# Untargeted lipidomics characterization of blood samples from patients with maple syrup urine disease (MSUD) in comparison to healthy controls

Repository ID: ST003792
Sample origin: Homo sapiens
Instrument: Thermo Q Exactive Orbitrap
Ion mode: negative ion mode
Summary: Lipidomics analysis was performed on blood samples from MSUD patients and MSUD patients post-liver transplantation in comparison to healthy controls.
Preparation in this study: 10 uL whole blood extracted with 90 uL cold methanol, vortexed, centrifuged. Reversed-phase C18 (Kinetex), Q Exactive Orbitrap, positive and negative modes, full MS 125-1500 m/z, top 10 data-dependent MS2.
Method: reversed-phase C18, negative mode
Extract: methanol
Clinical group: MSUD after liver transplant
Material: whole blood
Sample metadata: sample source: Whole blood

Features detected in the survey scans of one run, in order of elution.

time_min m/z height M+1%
0.44 167.1068 6.1e4 -
0.44 269.0879 3.6e4 -
0.44 197.1176 2.9e4 -
0.44 295.1917 2.3e4 -
0.45 493.2444 2.9e4 -
0.45 203.0288 2.7e4 -
0.45 234.0642 1.8e4 -
0.45 225.1492 1.8e4 -
0.45 156.1020 1.5e4 -
0.45 212.1288 1.5e4 -
0.46 371.1902 4.5e4 -
0.46 348.9984 2.0e4 -
0.46 134.0459 1.6e4 -
0.46 168.0657 1.6e4 -
0.46 159.0139 1.5e4 -
0.47 548.2635 1.0e5 30
0.47 650.3318 2.5e4 -
0.47 137.0344 2.8e4 -
0.47 389.2707 2.1e4 -
0.47 227.0146 1.7e4 -
0.47 132.8666 1.5e4 -
0.47 232.1200 1.3e4 -
0.48 309.2075 9.3e4 19
0.48 230.1395 8.2e4 -
0.48 293.1761 2.8e4 -
0.48 152.0706 2.2e4 -
0.48 179.1069 1.9e4 -
0.48 205.0724 1.1e4 -
0.49 257.1507 3.8e4 -
0.49 139.0501 2.8e4 -
0.49 354.2371 2.7e4 -
0.49 217.0294 2.5e4 -
0.49 182.0815 2.5e4 -
0.49 197.0310 1.2e4 -
0.49 313.1199 1.1e4 -
0.49 311.2959 9.3e3 -
0.50 303.1006 3.0e4 -
0.50 399.2215 2.3e4 -
0.50 157.0346 1.8e4 -
0.50 204.0774 1.5e4 -
0.50 597.3651 1.5e4 -
0.50 154.1056 1.4e4 -
0.50 277.0737 1.4e4 -
0.50 391.2860 1.4e4 -
0.50 283.2579 1.2e4 -
0.50 282.1461 1.2e4 -
0.50 150.0743 1.1e4 -
0.51 205.1228 7.4e4 -
0.51 170.1177 2.8e4 -
0.51 630.3072 2.7e4 -
0.51 287.1267 1.9e4 -
0.51 210.0880 1.6e4 -
0.51 148.0393 1.5e4 -
0.51 200.0928 1.3e4 -
0.51 165.0853 1.3e4 -
0.51 138.0184 1.1e4 -
0.51 198.0959 1.1e4 -
0.52 149.0473 3.2e4 -
0.52 159.1169 2.2e4 -
0.52 297.2072 1.1e4 -
0.52 353.2337 1.2e5 -
0.52 673.1874 1.0e5 42
0.52 574.2793 2.1e4 -
0.52 652.3475 1.8e4 -
0.52 545.1799 1.7e4 -
0.52 643.2780 1.1e4 -
0.52 181.0862 1.0e4 -
0.53 169.1224 2.1e4 -
0.53 193.1227 1.6e4 -
0.54 428.2374 1.5e4 -
0.54 241.1445 1.3e4 -
0.54 212.1115 1.3e4 -
0.54 205.1593 1.2e4 -
0.54 221.0816 8.7e3 -
0.55 157.1224 2.5e5 -
0.55 318.9802 5.5e4 -
0.55 362.9702 2.2e4 -
0.55 717.3145 1.4e4 -
0.55 241.0721 6.6e4 -
0.55 313.2387 5.8e4 23
0.55 327.1354 2.9e4 -
0.55 377.2336 2.0e4 -
0.55 180.1021 1.5e4 -
0.55 239.1288 1.4e4 -
0.55 253.0984 1.1e4 -
0.56 427.2339 5.5e4 -
0.56 483.1520 3.6e4 -
0.56 164.8945 1.0e4 -
0.57 335.2232 4.2e4 -
0.57 546.2842 4.2e4 42
0.57 158.1257 2.6e4 -
0.57 166.0864 4.9e4 -
0.57 530.3108 2.3e4 -
0.57 171.1129 1.9e4 -
0.57 299.2593 8.6e3 -
0.58 192.0659 2.3e5 11
0.58 202.0257 1.3e5 -
0.58 395.1901 2.3e4 -
0.58 460.2638 1.9e4 -
0.58 225.1606 1.4e4 -
0.58 218.1296 1.0e4 -
0.58 484.1551 1.0e4 -
0.58 226.1446 9.9e3 -
0.58 201.0613 9.4e3 -
0.59 128.0704 1.7e4 -
0.59 355.1699 1.7e4 -
0.59 255.2468 1.0e4 -
0.59 307.1919 9.9e3 -
0.59 336.2266 9.6e3 -
0.59 162.8924 2.2e4 -
0.59 347.0587 9.6e3 -
0.59 214.1084 9.0e3 -
0.60 228.1603 1.2e4 -
0.60 161.8930 9.6e3 -
0.60 198.1242 9.1e3 -
0.61 391.2859 1.8e4 -
0.61 286.2026 1.4e4 -
0.61 611.2515 1.2e4 -
0.61 311.2958 1.1e4 -
0.62 610.3367 8.6e4 -
0.62 459.2605 7.2e4 -
0.62 331.2646 1.3e4 -
0.62 225.1857 1.1e4 -
0.62 226.1810 1.1e4 -
0.63 449.1503 1.8e4 -
0.63 208.0974 1.8e4 -
0.63 664.1635 1.4e4 -
0.63 255.2218 1.1e4 -
0.63 254.1511 1.1e4 -
0.63 492.2370 9.7e3 -
0.64 167.0704 9.3e3 -
0.64 337.2383 1.1e4 -
0.64 142.0861 1.1e4 -
0.65 283.1664 1.8e4 -
0.66 294.6195 1.2e4 -
0.66 147.0288 1.1e4 -
0.66 294.1462 1.0e4 -
0.66 409.2000 8.9e3 -
0.67 264.1355 1.9e4 -
0.67 281.2406 1.0e4 -
0.67 213.0769 8.6e3 -
0.67 172.0616 7.7e3 -
0.68 157.0972 3.9e4 -
0.68 182.1178 1.1e4 -
0.68 128.0897 9.1e3 -
0.68 267.1352 8.5e3 -
0.68 270.1543 8.3e3 -
0.68 143.0450 1.5e5 -
0.68 157.0609 2.2e4 -
0.68 271.1666 1.3e4 -
0.68 305.1618 1.0e4 -
0.68 162.0479 9.2e3 -
0.69 183.0767 3.5e4 -
0.69 724.1847 2.5e4 40
0.69 172.0970 2.1e4 -
0.69 218.0932 1.8e4 -
0.69 282.1461 1.1e4 -
0.69 328.2367 9.6e3 -
0.69 251.1513 9.1e3 -
0.69 126.0740 8.4e3 -
0.70 611.3403 2.8e4 -
0.70 387.0265 1.3e4 -
0.70 315.1819 1.1e4 -
0.70 267.1716 1.2e4 -
0.70 195.1384 1.0e4 -
0.70 201.0614 9.5e3 -
0.70 235.1451 9.4e3 -
0.70 133.0129 9.2e3 -
0.70 158.8920 9.1e3 -
0.70 232.9752 8.2e3 -
0.71 508.2682 2.9e4 -
0.71 481.2810 2.2e4 -
0.71 217.0390 9.0e3 -
0.72 150.0550 1.7e4 -
0.72 184.1084 1.3e4 -
0.72 150.0743 1.2e4 -
0.72 211.0974 8.7e3 -
0.72 215.1649 8.0e3 -
0.72 159.8929 1.4e4 -
0.72 393.2266 1.4e4 -
0.72 448.1382 1.0e4 -
0.72 212.1401 8.8e3 -
0.73 209.1290 5.0e4 -
0.73 169.0610 2.7e4 -
0.73 221.1292 2.4e4 -
0.73 284.1617 1.8e4 -
0.73 156.8938 1.4e4 -
0.73 218.1043 1.1e4 -
0.73 173.0711 1.0e4 -
0.73 150.0298 1.0e4 -
0.73 166.0500 9.3e3 -
0.73 198.1242 9.2e3 -
0.74 178.0977 2.6e5 -
0.74 134.8934 9.5e4 -
0.74 137.0708 8.6e4 -
0.74 192.0771 3.9e4 -
0.74 213.1241 2.5e4 -
0.74 180.1134 2.2e4 -
0.74 160.0506 2.0e4 -
0.74 198.0878 1.7e4 -
